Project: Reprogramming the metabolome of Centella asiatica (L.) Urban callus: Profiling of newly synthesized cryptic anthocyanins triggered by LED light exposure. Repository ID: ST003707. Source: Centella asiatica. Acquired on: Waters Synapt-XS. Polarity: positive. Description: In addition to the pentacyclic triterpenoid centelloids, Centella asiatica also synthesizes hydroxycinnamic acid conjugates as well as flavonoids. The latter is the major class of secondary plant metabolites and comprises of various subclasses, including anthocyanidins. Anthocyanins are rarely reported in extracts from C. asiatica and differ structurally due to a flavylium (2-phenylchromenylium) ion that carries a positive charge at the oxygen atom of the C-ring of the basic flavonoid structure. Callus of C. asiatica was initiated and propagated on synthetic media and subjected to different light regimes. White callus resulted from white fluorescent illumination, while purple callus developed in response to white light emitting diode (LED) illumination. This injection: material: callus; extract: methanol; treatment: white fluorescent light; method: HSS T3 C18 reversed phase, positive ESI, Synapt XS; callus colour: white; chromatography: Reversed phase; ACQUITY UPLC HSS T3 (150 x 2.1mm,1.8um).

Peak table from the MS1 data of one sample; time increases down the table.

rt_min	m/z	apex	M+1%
18.74	186.975	1.9e2	-
18.78	279.187	1.9e2	-
18.80	185.003	2.2e2	-
18.81	191.008	2.4e2	-
18.82	158.017	3.4e2	-
18.82	186.973	2.0e2	-
18.85	183.004	2.0e2	-
18.86	158.978	4.2e2	-
18.88	280.122	3.4e2	-
18.91	191.012	2.3e2	-
18.93	158.019	2.3e2	-
18.95	183.001	2.0e2	-
18.96	158.976	4.7e2	-
19.00	200.007	3.5e2	-
19.03	191.010	2.4e2	-
19.03	158.020	2.1e2	-
19.05	280.117	3.6e2	-
19.08	191.013	2.2e2	-
19.10	224.150	2.8e2	-
19.11	280.127	2.9e2	-
19.16	171.165	3.1e2	-
19.20	185.002	2.0e2	-
19.23	280.121	3.7e2	-
19.26	200.005	2.7e2	-
19.28	224.148	2.9e2	-
19.30	187.146	2.4e2	-
19.32	279.181	2.1e2	-
19.37	200.006	3.2e2	-
19.39	280.124	2.7e2	-
19.39	280.121	2.8e2	-
19.42	176.988	2.0e2	-
19.43	183.001	2.2e2	-
19.44	171.165	3.4e2	-
19.45	224.145	2.4e2	-
19.46	280.115	2.5e2	-
19.47	200.010	2.7e2	-
19.47	187.144	2.2e2	-
19.50	186.975	2.5e2	-
19.51	224.148	4.6e2	-
19.52	185.002	2.0e2	-
19.55	280.122	2.7e2	-
19.59	183.002	2.1e2	-
19.62	200.004	2.6e2	-
19.64	176.987	2.0e2	-
19.64	174.142	2.2e2	-
19.64	191.012	2.1e2	-
19.65	185.001	2.2e2	-
19.68	280.123	2.4e2	-
19.69	200.008	2.9e2	-
19.69	187.144	2.1e2	-
19.71	171.164	2.8e2	-
19.72	280.123	3.2e2	-
19.73	200.007	2.8e2	-
19.78	224.146	3.1e2	-
19.79	187.142	2.1e2	-
19.81	185.001	2.0e2	-
19.81	187.145	2.3e2	-
19.83	200.006	3.2e2	-
19.83	186.974	2.0e2	-
19.92	280.123	3.5e2	-
19.93	224.147	2.5e2	-
